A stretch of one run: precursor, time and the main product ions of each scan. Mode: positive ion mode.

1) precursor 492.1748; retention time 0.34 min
102.0551 = 46; 104.0530 = 280; 105.0553 = 19; 106.0478 = 13; 130.0497 = 28; 133.0317 = 412; 134.0342 = 24; 135.0294 = 11; 136.0761 = 13; 145.0497 = 15; 148.0606 = 66; 150.0580 = 999; 151.0606 = 75; 152.0538 = 36; 163.0602 = 12; 165.0542 = 12; 182.0811 = 17; 191.0379 = 17; 200.0450 = 12; 272.0652 = 17; 362.0980 = 34; 365.1054 = 89; 366.1083 = 13.

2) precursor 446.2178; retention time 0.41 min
86.0970 = 496; 87.1003 = 36; 105.0339 = 12; 132.1020 = 999; 133.1056 = 70; 149.0598 = 138; 150.0634 = 16; 317.1159 = 16.

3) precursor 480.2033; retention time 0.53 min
103.0541 = 18; 120.0809 = 999; 121.0835 = 71; 131.0493 = 40; 149.0595 = 105; 166.0866 = 939; 167.0909 = 91.

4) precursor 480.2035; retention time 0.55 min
103.0551 = 18; 107.0495 = 16; 120.0810 = 999; 121.0846 = 104; 131.0489 = 39; 149.0602 = 121; 150.0638 = 11; 166.0864 = 960; 167.0894 = 93.

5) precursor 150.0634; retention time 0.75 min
77.0391 = 280; 95.0493 = 244; 96.0528 = 38; 99.0045 = 35; 105.0362 = 999; 106.0410 = 59.

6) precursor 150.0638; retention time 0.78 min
77.0398 = 230; 78.0425 = 29; 95.0491 = 347; 96.0516 = 26; 105.0353 = 999; 106.0403 = 66.

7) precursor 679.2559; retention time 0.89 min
163.0779 = 11; 337.0395 = 13; 337.1064 = 489; 338.1111 = 99; 339.1125 = 15; 365.1382 = 999; 366.1414 = 183; 367.1437 = 21.

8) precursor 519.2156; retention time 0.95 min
132.0805 = 13; 144.0813 = 31; 146.0605 = 92; 147.0651 = 14; 159.0920 = 37; 188.0715 = 999; 189.0744 = 143; 190.0777 = 22; 205.0977 = 243; 206.1023 = 31; 337.1068 = 45.

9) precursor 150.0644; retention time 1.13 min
77.0395 = 232; 95.0500 = 297; 96.0522 = 23; 105.0351 = 999; 106.0442 = 48; 126.9974 = 22; 150.0610 = 22.

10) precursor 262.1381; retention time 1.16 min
84.0449 = 999; 86.0986 = 619; 105.0363 = 341; 132.1021 = 459; 142.0518 = 437; 187.0260 = 242; 198.1146 = 527; 262.1360 = 900.

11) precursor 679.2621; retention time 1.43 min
243.1016 = 14; 337.1081 = 458; 338.1123 = 104; 339.1118 = 12; 365.1407 = 999; 366.1430 = 231; 367.1443 = 25; 391.0952 = 18.

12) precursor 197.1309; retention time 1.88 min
105.0353 = 28; 139.0773 = 22; 141.0563 = 19; 141.9604 = 20; 143.9987 = 24; 149.0615 = 999; 150.0152 = 24; 150.0652 = 114; 159.9709 = 49; 163.0776 = 195; 164.0786 = 21; 167.0718 = 18; 169.0514 = 275; 170.0545 = 30; 171.1020 = 40; 183.1030 = 35; 187.0621 = 32; 194.1176 = 19; 195.0526 = 22.

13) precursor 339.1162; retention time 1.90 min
105.0343 = 214; 149.0588 = 38; 163.0793 = 116; 215.0220 = 60; 217.0433 = 44; 235.0541 = 48; 337.1096 = 999.

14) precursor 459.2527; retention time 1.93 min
70.0677 = 106; 149.0615 = 104; 197.1281 = 59; 199.0335 = 55; 215.0247 = 99; 215.1398 = 229; 217.0941 = 70; 217.1211 = 999; 218.1236 = 114; 235.0520 = 77; 265.1501 = 83.

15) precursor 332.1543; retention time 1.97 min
105.0348 = 250; 106.0387 = 22; 149.0618 = 999; 150.0643 = 101; 197.0125 = 11; 215.0261 = 16.

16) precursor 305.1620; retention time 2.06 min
105.0357 = 21; 137.0620 = 163; 138.0661 = 15; 181.0686 = 14; 215.0277 = 17; 305.1613 = 999.

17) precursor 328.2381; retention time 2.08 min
70.0673 = 120; 89.0618 = 56; 105.0356 = 351; 149.0622 = 999; 181.0987 = 74; 213.1285 = 56; 229.1588 = 272; 230.1613 = 49.

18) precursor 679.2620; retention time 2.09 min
149.0635 = 13; 337.1108 = 556; 338.1123 = 119; 339.1163 = 29; 365.1424 = 999; 366.0964 = 10; 366.1451 = 258; 367.1510 = 21; 485.0791 = 12.

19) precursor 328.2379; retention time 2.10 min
70.0662 = 122; 105.0354 = 431; 133.0869 = 44; 149.0621 = 999; 181.0972 = 89; 197.0115 = 46; 203.0589 = 53; 215.0231 = 42; 229.1584 = 326; 326.2076 = 42.

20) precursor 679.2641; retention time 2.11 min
243.1039 = 15; 337.1100 = 497; 338.1125 = 129; 365.1416 = 999; 366.1443 = 172; 367.1483 = 44; 391.0954 = 18.

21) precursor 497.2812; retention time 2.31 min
70.0695 = 63; 105.0405 = 62; 127.0884 = 301; 137.0598 = 55; 149.0601 = 56; 153.0555 = 88; 155.0854 = 553; 185.0798 = 64; 213.0921 = 116; 215.0244 = 80; 230.1172 = 999; 231.1208 = 272; 250.1558 = 85; 251.1294 = 141; 337.1106 = 150; 338.1135 = 67.

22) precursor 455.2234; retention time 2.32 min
70.0682 = 149; 84.0465 = 47; 102.0573 = 41; 105.0351 = 16; 129.0682 = 25; 149.0635 = 19; 167.0843 = 55; 169.1371 = 65; 181.0991 = 19; 195.0798 = 94; 196.0814 = 15; 209.0969 = 22; 213.0907 = 74; 215.1433 = 999; 216.1465 = 109; 217.1436 = 15; 241.0834 = 43; 267.0688 = 13; 292.1371 = 19; 338.1406 = 28; 339.1392 = 13.

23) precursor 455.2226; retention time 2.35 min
70.0678 = 135; 84.0467 = 66; 102.0575 = 32; 129.0691 = 13; 167.0846 = 64; 168.0868 = 17; 169.1368 = 67; 181.0986 = 19; 195.0791 = 60; 209.0951 = 12; 213.0889 = 56; 215.1430 = 999; 216.1460 = 100; 217.1489 = 14; 241.0867 = 41; 292.1330 = 24; 338.1418 = 15.

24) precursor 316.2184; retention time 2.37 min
81.0721 = 31; 84.0823 = 27; 95.0512 = 14; 95.0882 = 12; 102.0933 = 365; 103.0971 = 17; 105.0356 = 388; 106.0385 = 24; 115.0421 = 42; 123.1197 = 154; 124.1236 = 15; 128.1100 = 39; 149.0627 = 999; 150.0661 = 100; 252.1472 = 12; 316.2188 = 66.

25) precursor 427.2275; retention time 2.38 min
70.0675 = 161; 84.0466 = 24; 105.0353 = 26; 116.0731 = 60; 140.0739 = 86; 167.0832 = 39; 169.1380 = 87; 181.0991 = 20; 183.1520 = 130; 185.0962 = 76; 195.0807 = 20; 197.0199 = 24; 199.1114 = 22; 211.1458 = 84; 213.0899 = 30; 213.1277 = 26; 215.1431 = 999; 216.1460 = 154; 217.1257 = 28; 219.0555 = 28; 243.0508 = 19; 261.0677 = 33; 264.1347 = 35; 285.0680 = 23; 292.1385 = 19.

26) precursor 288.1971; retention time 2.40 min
86.0985 = 999; 87.1015 = 69; 105.0373 = 50; 116.0733 = 96; 118.0891 = 256; 129.1052 = 421; 130.1071 = 39; 131.0043 = 43; 143.1213 = 141; 157.1006 = 63; 171.1186 = 55; 175.1094 = 251; 215.0295 = 70; 219.0590 = 60.

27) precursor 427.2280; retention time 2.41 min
70.0681 = 266; 84.0482 = 52; 105.0356 = 82; 123.0921 = 53; 140.0729 = 145; 149.0600 = 65; 167.0845 = 53; 169.1388 = 69; 183.1510 = 101; 185.0957 = 125; 215.1425 = 999; 216.1514 = 79; 264.1317 = 84; 266.1138 = 46; 292.1283 = 44.

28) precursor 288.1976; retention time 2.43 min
69.0707 = 43; 70.0664 = 14; 72.0839 = 82; 86.0988 = 999; 87.1020 = 55; 105.0345 = 11; 109.0671 = 13; 116.0729 = 36; 118.0891 = 245; 119.0919 = 15; 129.1040 = 237; 130.1095 = 17; 143.1215 = 72; 157.1010 = 18; 171.1152 = 56; 175.1108 = 182; 176.1115 = 14; 215.0237 = 11; 241.0809 = 13.

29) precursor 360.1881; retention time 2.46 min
105.0363 = 916; 106.0390 = 110; 120.0826 = 60; 123.0474 = 87; 149.0623 = 106; 163.0796 = 999; 164.0833 = 84; 167.0715 = 146; 191.0750 = 199; 208.1018 = 181; 215.0274 = 68; 285.0707 = 51.

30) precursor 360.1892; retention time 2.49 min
105.0363 = 576; 106.0388 = 67; 123.0462 = 85; 137.0641 = 55; 147.0470 = 66; 149.0641 = 95; 153.0585 = 85; 163.0798 = 999; 164.0845 = 108; 167.0717 = 74; 173.0605 = 52; 179.0749 = 89; 190.0912 = 116; 191.0457 = 66; 191.0747 = 424; 208.1017 = 397; 213.1252 = 95.

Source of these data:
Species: Homo sapiens
Instrument: maXis
Preparation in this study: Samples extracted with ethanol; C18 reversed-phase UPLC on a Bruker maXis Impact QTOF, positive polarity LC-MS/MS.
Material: oral cavity swab
Method: C18 RP-UPLC maXis Impact positive mode
Clinical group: healthy late preterm infant
MassIVE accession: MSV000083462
